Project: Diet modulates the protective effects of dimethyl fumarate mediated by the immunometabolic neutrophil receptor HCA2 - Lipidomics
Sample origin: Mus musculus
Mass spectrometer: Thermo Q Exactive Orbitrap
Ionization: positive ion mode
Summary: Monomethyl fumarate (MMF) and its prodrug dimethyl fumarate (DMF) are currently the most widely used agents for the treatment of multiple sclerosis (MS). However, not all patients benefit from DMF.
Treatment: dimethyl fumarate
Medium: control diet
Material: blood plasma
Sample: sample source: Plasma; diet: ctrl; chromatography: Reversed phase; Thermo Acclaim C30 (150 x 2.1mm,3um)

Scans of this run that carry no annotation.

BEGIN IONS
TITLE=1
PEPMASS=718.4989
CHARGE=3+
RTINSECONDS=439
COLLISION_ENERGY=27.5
309.2796 100
310.2829 16
1696.1963 11
184.0736 11
1316.0652 9
376.5125 9
378.3672 7
625.5797 7
208.8874 6
247.2169 6
END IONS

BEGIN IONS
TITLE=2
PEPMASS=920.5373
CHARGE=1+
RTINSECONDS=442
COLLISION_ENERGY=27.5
669.4877 100
146.9823 43
86.0967 21
793.4821 17
852.5539 8
91.9522 7
647.5051 5
669.3712 3
465.2422 2
81.0705 2
518.4716 2
695.3482 2
200.0735 1
END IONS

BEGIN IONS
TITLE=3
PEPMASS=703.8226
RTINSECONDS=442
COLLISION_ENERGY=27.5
184.0740 100
185.0778 30
186.0782 13
309.2805 7
89.0603 4
91.9494 4
86.0969 4
133.0869 3
125.0004 2
91.9547 2
87.0449 2
481.0892 2
244.0167 2
310.2875 2
186.9212 2
259.8094 1
228.0984 1
END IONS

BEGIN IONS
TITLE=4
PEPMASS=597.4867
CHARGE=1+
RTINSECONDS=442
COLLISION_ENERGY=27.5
91.9489 100
91.9543 95
81.0703 67
79.0543 65
95.0857 57
91.0544 55
193.9377 45
66.8851 39
END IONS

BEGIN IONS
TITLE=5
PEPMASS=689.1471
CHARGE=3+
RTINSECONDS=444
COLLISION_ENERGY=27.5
184.0739 100
309.2791 15
1304.0503 5
1025.1200 5
552.4956 4
344.0103 4
182.9774 3
245.8660 3
192.5998 3
256.1157 3
173.5822 3
END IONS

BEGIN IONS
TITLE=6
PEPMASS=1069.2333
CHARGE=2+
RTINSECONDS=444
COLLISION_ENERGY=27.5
309.2798 100
2109.9260 15
619.4669 13
313.0737 11
184.0738 11
432.3578 11
310.2835 11
268.1644 10
293.7191 9
169.2623 7
END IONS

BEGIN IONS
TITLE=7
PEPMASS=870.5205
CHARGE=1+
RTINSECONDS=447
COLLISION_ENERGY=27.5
619.4719 100
146.9823 46
86.0967 30
743.4651 26
802.5342 13
91.9487 9
597.4878 8
89.0600 5
91.9550 4
311.2584 3
489.2398 3
788.3722 2
301.7581 2
807.0475 2
439.2246 2
599.9027 2
67.0547 2
464.6768 2
91.8992 1
63.9473 1
END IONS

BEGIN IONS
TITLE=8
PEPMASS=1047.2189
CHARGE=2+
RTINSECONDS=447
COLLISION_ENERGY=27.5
309.2795 100
2083.5996 11
853.5694 10
485.9122 10
317.4995 9
272.6127 8
352.5378 8
303.3990 8
193.8174 7
255.8978 7
240.8532 7
231.2752 7
153.4088 6
END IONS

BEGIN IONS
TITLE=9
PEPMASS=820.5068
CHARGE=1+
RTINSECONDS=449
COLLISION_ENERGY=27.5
146.9823 100
569.4561 82
86.0967 38
693.4515 37
752.5248 25
184.0741 23
547.4726 19
91.9506 14
761.4634 6
637.4794 6
569.3740 5
465.2365 4
654.8389 4
123.1178 4
95.0859 4
461.7805 3
83.9912 3
295.9371 3
58.0832 2
END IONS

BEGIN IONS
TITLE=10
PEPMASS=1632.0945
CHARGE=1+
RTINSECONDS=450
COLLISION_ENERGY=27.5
619.4719 100
669.4890 93
1173.7388 42
402.7887 37
486.1529 36
146.9823 31
185.7521 27
160.4986 24
142.4669 23
END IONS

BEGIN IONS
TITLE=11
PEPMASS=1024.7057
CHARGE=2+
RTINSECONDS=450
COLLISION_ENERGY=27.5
309.2791 100
752.5232 30
693.4524 17
875.6788 11
146.9823 10
310.2841 10
350.1760 7
260.3706 7
265.0110 6
176.7256 6
149.8589 6
END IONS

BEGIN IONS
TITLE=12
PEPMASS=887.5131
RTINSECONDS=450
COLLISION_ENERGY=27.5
619.4713 100
91.9510 65
743.4602 39
86.0968 32
146.9818 30
626.7856 17
254.7756 15
195.9085 15
452.3759 14
249.7447 14
312.3684 14
508.5785 14
END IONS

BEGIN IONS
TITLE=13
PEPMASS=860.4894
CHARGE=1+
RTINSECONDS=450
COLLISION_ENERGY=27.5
619.4710 100
91.9538 75
146.9824 62
86.0970 37
133.0857 30
396.0425 29
158.8466 25
121.9741 22
88.8858 21
END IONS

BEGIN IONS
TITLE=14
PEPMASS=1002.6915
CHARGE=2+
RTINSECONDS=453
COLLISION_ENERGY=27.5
309.2797 100
310.2837 17
614.1927 6
821.2769 5
297.1664 4
172.9740 4
205.0024 4
196.4149 4
148.1122 3
END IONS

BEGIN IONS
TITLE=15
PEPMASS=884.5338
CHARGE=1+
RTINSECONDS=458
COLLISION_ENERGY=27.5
91.9548 100
91.9485 93
613.1562 56
86.0967 53
701.1179 49
526.8607 48
674.0473 45
402.7979 45
700.9800 44
738.6736 43
592.0650 43
209.9688 43
362.6567 42
146.9831 41
98.0341 41
196.1563 40
123.1295 38
END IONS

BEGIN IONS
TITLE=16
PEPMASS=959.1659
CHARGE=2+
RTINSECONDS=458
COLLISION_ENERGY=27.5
309.2791 100
133.0862 22
310.2841 14
1071.9679 13
657.1442 13
513.3584 12
393.7828 12
271.5321 11
465.2082 10
298.9740 9
249.0374 9
249.0110 9
284.7652 9
160.9355 7
135.3314 7
END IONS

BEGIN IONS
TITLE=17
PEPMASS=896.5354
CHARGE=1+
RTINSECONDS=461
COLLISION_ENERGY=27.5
645.4878 100
146.9823 49
86.0967 26
769.4800 25
828.5542 12
623.5032 8
91.9537 6
337.2753 5
489.2363 3
95.0859 2
91.9476 2
203.1799 2
105.0705 1
71.0735 1
828.4331 1
END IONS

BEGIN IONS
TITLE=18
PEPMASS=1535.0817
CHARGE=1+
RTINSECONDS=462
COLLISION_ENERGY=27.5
595.4710 100
146.9823 91
596.4732 62
719.4662 45
778.5415 40
779.5448 36
720.4677 33
573.4893 29
574.4913 14
645.4820 7
184.0745 7
488.3506 6
198.0891 6
711.5370 6
339.5225 6
175.7805 6
209.1238 5
311.8028 5
118.9629 5
241.2876 5
216.0403 5
215.8232 5
109.1616 5
END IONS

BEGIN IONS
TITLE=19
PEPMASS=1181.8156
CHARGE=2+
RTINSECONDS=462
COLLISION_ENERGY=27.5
595.4719 100
645.4872 75
719.4653 67
778.5386 66
769.4834 32
573.4896 30
596.4744 27
646.4883 26
828.5534 25
779.5428 21
720.4702 14
829.5649 10
770.4810 10
595.5624 7
574.4965 7
528.4751 6
711.5496 6
652.4785 6
1303.0394 5
286.0806 4
324.1918 4
198.0888 4
248.6380 4
312.4916 3
376.4271 3
240.0437 3
174.2883 3
241.9774 3
END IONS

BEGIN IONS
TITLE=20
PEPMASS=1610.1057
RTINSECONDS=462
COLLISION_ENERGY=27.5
645.4872 100
184.0740 68
146.9823 55
646.4901 52
595.4703 31
828.5593 19
719.4693 18
769.4862 17
829.5576 14
596.4768 14
770.4796 12
778.5420 10
619.4739 9
198.0893 9
528.4761 8
620.4791 8
375.5981 8
1370.9402 7
222.2679 5
118.4879 4
133.5819 3
116.7042 3
END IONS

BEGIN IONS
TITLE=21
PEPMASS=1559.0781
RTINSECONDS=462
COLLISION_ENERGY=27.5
146.9818 100
595.4735 88
645.4855 54
619.4703 43
620.4764 39
719.4673 39
778.5416 39
1233.7858 34
744.4641 32
769.4806 31
1395.4386 29
184.0730 29
896.6788 25
446.8226 25
312.1543 24
354.9738 22
224.7529 20
235.0980 18
248.4464 18
205.2763 17
END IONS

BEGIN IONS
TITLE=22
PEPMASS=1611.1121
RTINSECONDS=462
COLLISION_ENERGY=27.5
184.0739 100
645.4880 48
646.4972 31
146.9818 21
595.4698 18
647.4944 17
769.4880 16
770.4785 9
828.5545 9
829.5583 9
1505.1560 8
1415.0178 8
987.5275 7
1082.9054 7
489.4891 7
305.0315 7
330.5303 6
258.3308 5
120.8843 4
END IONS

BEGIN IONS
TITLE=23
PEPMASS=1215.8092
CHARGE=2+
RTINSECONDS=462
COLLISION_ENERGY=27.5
595.4715 100
645.4904 96
778.5353 91
719.4659 55
828.5539 46
769.4779 44
779.5453 32
646.4989 23
528.4794 20
1719.4965 19
720.4665 15
406.7163 14
497.3031 14
838.1441 14
395.3767 13
536.7091 12
341.6978 12
353.4122 11
212.3449 10
226.2472 10
END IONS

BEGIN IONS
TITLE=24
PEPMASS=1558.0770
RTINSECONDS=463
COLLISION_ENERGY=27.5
595.4741 100
619.4750 100
146.9815 72
645.4926 56
743.4739 46
719.4644 37
802.5438 37
666.5443 31
569.4582 29
921.9527 26
346.2787 26
455.4755 23
353.5511 23
256.8758 21
126.9410 13
END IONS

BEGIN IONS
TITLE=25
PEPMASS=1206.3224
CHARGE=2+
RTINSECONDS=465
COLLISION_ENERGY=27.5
645.4883 100
769.4802 43
828.5531 37
595.4734 33
646.4913 31
778.5377 26
719.4652 18
770.4838 12
829.5604 12
779.5421 9
619.4787 9
620.4775 8
596.4783 8
573.4904 8
744.4717 6
623.5096 6
720.4677 4
802.5364 4
645.3808 3
652.4796 3
316.8542 3
258.0526 3
200.1561 3
198.0889 2
203.9983 2
END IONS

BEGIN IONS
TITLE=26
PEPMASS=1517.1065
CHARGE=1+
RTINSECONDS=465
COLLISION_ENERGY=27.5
528.4749 100
652.4647 69
645.4806 66
146.9819 40
769.4720 34
223.1485 20
892.7880 20
357.7865 18
END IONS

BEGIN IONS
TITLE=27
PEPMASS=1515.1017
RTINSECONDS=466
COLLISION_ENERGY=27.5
184.0742 100
146.9819 12
246.3079 12
691.1206 12
296.1177 12
238.8850 10
717.8860 10
END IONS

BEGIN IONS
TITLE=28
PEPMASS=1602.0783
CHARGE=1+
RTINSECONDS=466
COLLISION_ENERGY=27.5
595.4710 100
146.9821 96
645.4904 65
1265.2648 64
619.4776 63
184.0733 55
601.0480 54
529.4950 51
506.8984 45
195.6883 38
196.0237 34
END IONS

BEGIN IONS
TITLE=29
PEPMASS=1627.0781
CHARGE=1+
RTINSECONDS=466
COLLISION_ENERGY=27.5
146.9820 100
184.0735 94
619.4725 88
595.4703 63
596.4789 57
1256.9109 52
819.7228 50
778.5449 50
1285.2432 47
802.5364 47
650.3826 44
554.0454 39
356.1254 37
184.6066 29
167.9710 26
143.1437 22
END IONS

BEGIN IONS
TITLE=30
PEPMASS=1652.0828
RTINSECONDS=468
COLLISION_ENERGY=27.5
645.4893 100
146.9817 68
595.4658 65
754.9915 53
184.0734 48
765.9864 42
1360.0762 42
1104.9087 42
707.7195 40
664.6931 38
439.1707 37
238.8273 34
299.5135 32
189.4754 31
230.6986 27
132.1563 21
END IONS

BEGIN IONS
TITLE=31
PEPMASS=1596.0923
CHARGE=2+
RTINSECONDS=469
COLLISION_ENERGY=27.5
619.4706 100
645.4901 69
802.5383 61
1519.4916 41
743.4628 35
3097.0977 35
1258.6992 34
774.5280 32
309.7932 31
846.9552 29
529.7554 29
285.9641 24
261.1141 22
END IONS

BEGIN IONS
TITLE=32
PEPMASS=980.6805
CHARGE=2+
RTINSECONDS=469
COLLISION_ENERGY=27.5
309.2795 100
310.2843 12
1656.8304 8
398.6837 7
1026.2504 7
993.1433 7
596.2827 7
732.3152 6
213.4344 5
177.1129 5
220.0686 5
203.1800 5
249.1429 4
135.1171 4
138.9062 4
END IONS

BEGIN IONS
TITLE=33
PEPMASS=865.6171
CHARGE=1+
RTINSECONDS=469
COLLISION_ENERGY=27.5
184.0737 100
91.9541 61
91.9483 41
89.0603 23
289.7574 22
145.1428 19
END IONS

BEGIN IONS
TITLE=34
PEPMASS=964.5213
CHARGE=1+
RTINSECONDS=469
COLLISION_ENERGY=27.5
645.4855 100
91.9538 67
146.9819 50
133.0863 49
91.9487 41
577.5900 39
89.0600 32
72.9640 29
67.0304 26
END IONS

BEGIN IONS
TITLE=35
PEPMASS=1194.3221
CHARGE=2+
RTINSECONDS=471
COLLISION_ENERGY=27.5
619.4739 100
620.4716 85
645.4942 76
802.5430 70
743.4694 62
621.4857 57
828.5579 39
595.4705 38
744.4712 36
719.4618 36
646.4936 34
745.4847 33
803.5419 32
778.5432 30
1445.3232 27
594.5634 26
1911.7961 25
622.5000 23
623.4893 21
229.7646 16
165.4593 15
END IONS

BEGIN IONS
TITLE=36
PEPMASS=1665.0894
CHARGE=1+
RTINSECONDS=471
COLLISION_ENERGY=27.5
184.0739 100
622.4929 10
146.9817 9
621.4872 9
745.4791 7
619.4814 4
1439.9990 3
806.5648 3
125.0001 3
626.4565 3
229.2356 2
210.8638 2
162.4772 2
201.5855 2
142.2435 2
125.2966 1
END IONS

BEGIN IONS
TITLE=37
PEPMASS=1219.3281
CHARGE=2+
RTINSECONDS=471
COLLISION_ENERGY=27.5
645.4876 100
770.4881 46
769.4788 42
621.4913 37
619.4717 34
1922.7759 34
829.8010 32
620.4745 30
326.7260 25
387.3203 24
277.9872 24
252.2003 23
281.8122 22
END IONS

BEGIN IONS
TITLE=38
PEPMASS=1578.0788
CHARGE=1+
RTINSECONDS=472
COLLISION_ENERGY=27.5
184.0739 100
971.2697 23
1018.0587 21
281.5401 18
258.0170 16
223.1458 16
334.7953 15
196.6210 13
168.1734 12
138.9650 12
119.7283 10
END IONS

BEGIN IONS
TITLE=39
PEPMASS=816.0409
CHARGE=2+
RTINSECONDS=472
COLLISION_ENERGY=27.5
184.0737 100
1491.1702 18
229.0174 14
358.6819 13
150.7189 11
162.9079 10
194.9529 9
159.4786 9
141.5347 9
124.0541 7
END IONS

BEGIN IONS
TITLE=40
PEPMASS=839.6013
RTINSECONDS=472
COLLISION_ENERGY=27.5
91.9526 100
184.0741 80
447.1105 24
229.8244 23
438.8499 21
119.9765 20
END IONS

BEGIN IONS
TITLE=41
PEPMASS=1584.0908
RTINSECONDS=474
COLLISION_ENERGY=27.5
619.4716 100
621.4863 82
146.9822 51
743.4629 39
804.5499 26
745.4813 26
802.5403 22
599.5076 13
184.0739 11
645.4919 8
597.4919 8
198.0889 7
620.4767 6
893.6428 6
719.4801 5
1518.3107 5
595.4727 5
313.2742 4
354.5852 4
480.5396 4
272.9907 3
195.7426 3
138.8885 3
166.4978 3
157.6323 3
END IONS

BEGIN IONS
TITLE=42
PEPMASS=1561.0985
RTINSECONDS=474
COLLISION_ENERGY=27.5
184.0738 100
146.9821 23
595.4681 19
621.4851 16
622.4899 15
596.4785 9
778.5439 8
719.4671 7
745.4836 7
185.0770 7
198.0900 6
804.5526 5
720.4713 5
779.5470 5
805.5593 4
1509.3362 4
1351.7897 3
599.5074 3
586.5115 3
302.7935 3
322.3012 2
203.1373 2
294.2343 2
125.0002 2
217.3174 2
219.4443 2
163.8273 2
155.7805 2
END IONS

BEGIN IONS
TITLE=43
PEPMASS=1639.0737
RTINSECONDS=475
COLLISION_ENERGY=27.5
184.0739 100
146.9819 8
621.4910 5
622.4901 5
1597.7021 4
745.4695 4
492.3920 3
443.0294 3
265.7509 3
259.7755 3
185.0777 3
286.1017 3
202.1153 3
179.7879 2
124.9997 2
124.4069 2
141.9528 2
113.2959 2
121.7730 2
END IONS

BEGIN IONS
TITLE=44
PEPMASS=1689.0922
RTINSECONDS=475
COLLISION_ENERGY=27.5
621.4871 100
146.9820 83
184.0734 61
804.5521 44
745.4838 34
599.5084 29
622.4892 28
645.4855 21
646.4924 21
558.0365 18
451.4904 16
227.3322 13
215.6646 12
270.8179 12
159.6909 11
151.6203 10
END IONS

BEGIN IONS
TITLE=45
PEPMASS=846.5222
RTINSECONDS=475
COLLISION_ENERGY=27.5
146.9824 100
184.0738 96
595.4716 87
91.9485 73
719.4546 46
86.0965 42
91.9546 40
778.5324 34
474.9273 32
355.6641 28
117.9360 25
59.0580 22
END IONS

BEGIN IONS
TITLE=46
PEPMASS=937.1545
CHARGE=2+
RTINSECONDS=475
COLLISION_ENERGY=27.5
309.2794 100
310.2836 20
133.0860 12
772.8694 6
430.3737 6
538.3289 5
251.4428 5
322.1037 5
306.4958 5
296.5663 5
182.5188 4
159.3245 4
211.8932 4
END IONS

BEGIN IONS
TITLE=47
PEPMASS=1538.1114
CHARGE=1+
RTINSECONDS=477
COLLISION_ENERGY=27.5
184.0739 100
125.0001 3
782.5718 2
756.5588 2
198.0895 1
END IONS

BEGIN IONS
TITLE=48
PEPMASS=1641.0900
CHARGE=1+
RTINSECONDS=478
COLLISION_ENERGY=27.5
184.0739 100
125.0001 4
782.5729 3
621.4938 2
146.9823 2
622.4911 2
745.4798 1
982.2820 1
985.4043 1
END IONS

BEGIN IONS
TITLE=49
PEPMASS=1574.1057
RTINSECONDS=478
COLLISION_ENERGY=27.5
621.4854 100
146.9822 81
184.0739 71
622.4907 50
804.5571 36
745.4836 35
595.4800 20
805.5550 20
746.4876 19
599.5085 18
719.4713 17
778.5281 17
1133.4353 14
619.4715 14
502.3303 13
1334.1869 12
198.0898 12
847.7228 12
1027.3391 12
290.7308 11
484.6034 10
514.5941 9
366.7940 9
209.6232 8
315.5705 8
183.5779 7
116.2386 6
138.2995 6
END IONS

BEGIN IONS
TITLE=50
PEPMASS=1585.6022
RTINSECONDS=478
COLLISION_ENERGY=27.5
621.4874 100
146.9822 48
745.4814 41
804.5537 39
619.4709 22
599.5055 18
620.4765 17
622.4899 16
184.0736 13
743.4627 8
198.0892 7
805.5603 6
744.4711 6
645.4935 5
803.5457 5
746.4851 5
802.5372 4
465.2413 4
507.9431 4
600.5119 3
595.4761 3
646.4893 3
733.9166 2
263.2378 2
583.2046 2
599.1268 2
596.4796 2
506.3338 2
END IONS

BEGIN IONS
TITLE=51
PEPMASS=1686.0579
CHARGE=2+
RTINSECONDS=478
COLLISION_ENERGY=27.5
621.4866 100
804.5536 73
745.4778 54
622.4933 39
805.5627 32
746.4869 30
595.4717 16
1599.5358 15
599.5073 15
778.5341 14
2048.5491 13
2378.8379 13
2086.3005 13
600.5162 12
684.5324 10
380.1552 9
444.2358 9
238.7669 8
238.4396 6
END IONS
